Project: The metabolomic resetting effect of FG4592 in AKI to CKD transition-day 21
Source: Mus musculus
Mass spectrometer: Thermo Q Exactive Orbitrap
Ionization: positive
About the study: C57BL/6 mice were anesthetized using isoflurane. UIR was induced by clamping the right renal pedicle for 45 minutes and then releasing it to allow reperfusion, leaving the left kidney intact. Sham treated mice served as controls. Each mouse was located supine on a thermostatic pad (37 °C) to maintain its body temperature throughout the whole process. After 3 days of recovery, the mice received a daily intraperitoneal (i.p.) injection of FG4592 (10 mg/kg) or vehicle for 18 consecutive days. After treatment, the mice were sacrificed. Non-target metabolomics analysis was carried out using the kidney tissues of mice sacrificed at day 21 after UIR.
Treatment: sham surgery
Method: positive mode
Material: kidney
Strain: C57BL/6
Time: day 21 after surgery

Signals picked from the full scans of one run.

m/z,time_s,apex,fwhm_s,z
146.1,817,3.7e5,30,-
702.5,817,3.6e5,11,-
278.2,817,3.3e5,6,-
247.2,817,3.3e5,10,-
454.8,817,3.1e5,15,-
457.3,817,3.1e5,12,-
280.3,817,3.1e5,13,-
700.5,817,2.8e5,40,-
770.4,817,2.7e5,9,-
167.0,817,2.6e5,49,-
311.2,817,2.4e5,46,-
186.1,817,2.2e5,32,-
162.1,817,2.2e5,81,-
139.1,817,2.1e5,12,-
156.0,818,2.3e6,8,-
132.1,818,2.3e6,6,-
140.1,818,1.8e6,8,-
113.0,818,1.8e6,15,-
182.0,818,1.2e6,6,-
256.2,818,1.1e6,8,-
685.4,818,4.8e5,14,1
221.2,818,2.8e5,31,-
106.0,818,2.8e5,88,-
323.3,818,2.5e5,6,-
291.2,818,2.4e5,51,-
376.3,820,2.4e6,6,-
104.1,820,1.6e6,21,-
101.1,820,1.4e6,8,-
376.8,820,1.4e6,9,-
413.3,820,9.1e5,9,-
114.0,820,7.3e5,11,-
194.1,820,7.0e5,8,-
524.3,820,6.6e5,8,-
360.3,820,5.4e5,20,-
92.7,820,4.6e5,9,-
697.5,820,4.4e5,33,-
341.3,820,3.4e5,13,-
168.1,820,2.3e5,36,-
167.1,820,2.1e5,54,-
482.3,821,3.5e6,15,1
827.4,821,3.2e6,8,1
270.3,821,2.9e6,6,-
747.4,821,2.8e6,8,1
791.4,821,2.1e6,9,1
680.6,821,1.1e6,15,1
526.2,821,8.6e5,8,-
575.5,821,7.6e5,39,1
111.0,821,7.1e5,9,-
989.4,821,5.9e5,6,1
573.5,821,5.2e5,23,-
141.1,821,5.1e5,6,-
295.2,821,4.9e5,29,-
255.1,821,4.2e5,8,-
273.1,821,3.6e5,8,-
309.1,821,3.5e5,6,-
507.2,821,3.4e5,11,-
329.2,821,2.8e5,6,-
317.3,821,2.6e5,23,-
337.3,821,2.5e5,18,-
143.1,821,2.3e5,40,-
350.2,821,2.3e5,6,-
137.1,821,2.1e5,15,-
298.3,823,3.8e6,17,1
885.6,823,2.8e6,11,1
516.4,823,2.4e6,5,1
191.1,823,1.5e6,6,-
601.4,823,1.3e6,8,1
398.4,823,1.3e6,8,1
128.1,823,7.0e5,11,-
901.5,823,5.5e5,9,1
671.5,823,4.0e5,40,1
158.1,823,3.7e5,23,-
672.4,823,3.4e5,27,-
407.3,823,2.2e5,8,-
121.1,823,2.2e5,30,-
163.1,823,2.1e5,24,-
655.6,823,2.1e5,11,-
310.2,823,2.1e5,15,-
468.4,823,2.1e5,17,-
426.4,824,3.8e6,6,1
132.1,824,2.2e6,9,1
284.3,824,1.8e6,6,-
468.3,824,9.7e5,6,-
344.3,824,8.6e5,15,-
332.3,824,6.2e5,11,-
341.3,824,3.9e5,12,-
146.1,824,3.2e5,9,-
185.1,824,3.1e5,78,-
128.1,824,2.7e5,18,-
408.3,824,2.4e5,11,-
256.3,826,3.1e6,11,1
542.3,826,1.4e6,6,-
688.4,826,3.9e5,6,-
174.1,826,3.8e5,17,-
331.7,826,3.6e5,17,-
808.6,826,2.0e5,18,-
527.3,827,2.2e6,6,1
269.2,827,1.4e6,6,-
90.5,827,9.7e5,18,-
132.0,827,7.4e5,32,-
339.3,827,5.4e5,9,-
123.1,827,4.8e5,8,-
304.3,827,3.3e5,6,-
452.3,829,2.8e6,6,1
142.0,829,1.8e6,6,-
137.1,829,1.2e6,9,-
219.2,829,9.6e5,20,-
664.4,829,7.9e5,9,-
130.1,829,6.0e5,9,-
150.1,829,5.7e5,18,-
566.3,829,5.4e5,9,-
551.4,829,3.2e5,11,-
153.0,829,2.9e5,39,-
187.1,829,2.1e5,18,-
398.4,831,1.6e6,11,1
140.1,831,1.1e6,17,-
170.2,831,9.7e5,6,-
494.3,831,6.1e5,8,-
109.5,831,4.6e5,23,-
490.5,831,4.0e5,15,-
273.1,831,2.6e5,14,-
133.1,831,2.6e5,11,-
278.2,831,2.3e5,11,-
224.0,832,3.7e6,70,-
437.2,832,2.6e6,6,-
414.4,832,2.3e6,6,1
446.4,832,1.7e6,7,-
88.1,832,9.0e5,14,-
226.0,832,8.8e5,12,-
193.2,832,5.2e5,20,-
186.2,832,4.7e5,6,-
92.7,832,4.0e5,14,-
320.2,832,3.6e5,11,-
354.4,832,3.2e5,15,-
182.0,832,2.4e5,48,-
748.6,832,2.2e5,15,-
270.3,832,2.1e5,9,-
368.4,834,1.5e6,9,1
658.3,834,1.1e6,9,-
446.4,834,9.6e5,4,-
518.3,834,6.7e5,15,-
754.5,834,4.8e5,34,-
122.1,834,2.8e5,24,-
583.4,834,2.5e5,10,-
548.3,835,1.6e6,6,-
183.0,835,1.2e6,15,1
385.3,835,1.2e6,7,-
198.2,835,8.9e5,6,-
90.5,835,8.8e5,6,-
144.1,835,8.0e5,52,-
178.1,835,6.9e5,7,-
537.2,835,5.6e5,24,-
293.2,835,4.1e5,75,-
237.2,835,2.8e5,18,-
152.1,835,2.3e5,23,-
156.0,837,2.3e6,21,-
167.1,837,2.2e6,5,-
101.1,837,2.0e6,84,-
398.4,837,1.9e6,6,-
634.3,837,1.6e6,9,-
174.1,837,1.5e6,6,-
330.3,837,1.5e6,6,-
84.1,837,1.1e6,27,-
114.1,837,7.7e5,8,-
738.5,837,4.4e5,42,-
86.5,837,2.2e5,29,-
289.3,837,2.1e5,14,-
170.1,838,3.8e6,5,-
780.6,838,3.3e6,27,1
145.0,838,3.2e6,70,1
361.3,838,2.6e6,6,-
524.3,838,2.2e6,4,-
568.3,838,1.8e6,6,1
665.3,838,1.8e6,7,1
299.3,838,1.8e6,5,1
147.0,838,1.5e6,60,-
782.6,838,1.4e6,43,-
105.0,838,1.2e6,55,-
453.3,838,1.2e6,7,1
811.4,838,9.1e5,6,1
281.2,838,9.1e5,6,-
756.6,838,8.3e5,32,1
815.6,838,7.4e5,34,-
279.6,838,6.8e5,9,-
718.5,838,6.7e5,33,1
435.3,838,6.7e5,7,-
731.4,838,6.6e5,7,1
789.6,838,6.1e5,39,1
510.4,838,6.1e5,12,-
569.3,838,5.7e5,6,-
141.1,838,5.6e5,10,-
149.1,838,5.1e5,7,-
84.4,838,5.1e5,14,-
337.3,838,5.0e5,6,-
354.4,838,4.7e5,9,-
374.3,838,4.3e5,10,-
775.4,838,4.3e5,7,-
663.5,838,4.0e5,9,1
510.4,838,3.8e5,12,-
500.3,838,3.8e5,6,-
708.5,838,3.6e5,21,-
130.2,838,3.4e5,9,-
585.4,838,3.4e5,6,-
818.7,838,3.1e5,9,-
810.6,838,3.0e5,32,-
237.2,838,2.9e5,7,-
474.5,838,2.9e5,7,-
755.5,838,2.7e5,23,-
740.5,838,2.5e5,39,-
228.2,838,2.3e5,6,-
222.0,838,2.2e5,54,-
153.1,838,2.1e5,21,-
270.3,838,2.1e5,11,-
802.7,838,2.1e5,14,-
770.6,838,2.1e5,6,-
296.2,840,3.8e6,29,-
283.3,840,1.7e6,7,1
253.2,840,1.1e6,7,-
158.1,840,8.8e5,6,-
695.5,840,5.3e5,47,-
199.2,840,4.2e5,12,-
632.4,840,4.0e5,6,-
431.4,840,3.7e5,24,-
344.3,840,3.4e5,6,-
774.6,840,2.7e5,38,-
539.2,840,2.5e5,10,-
730.5,840,2.3e5,38,-
576.5,840,2.1e5,7,-
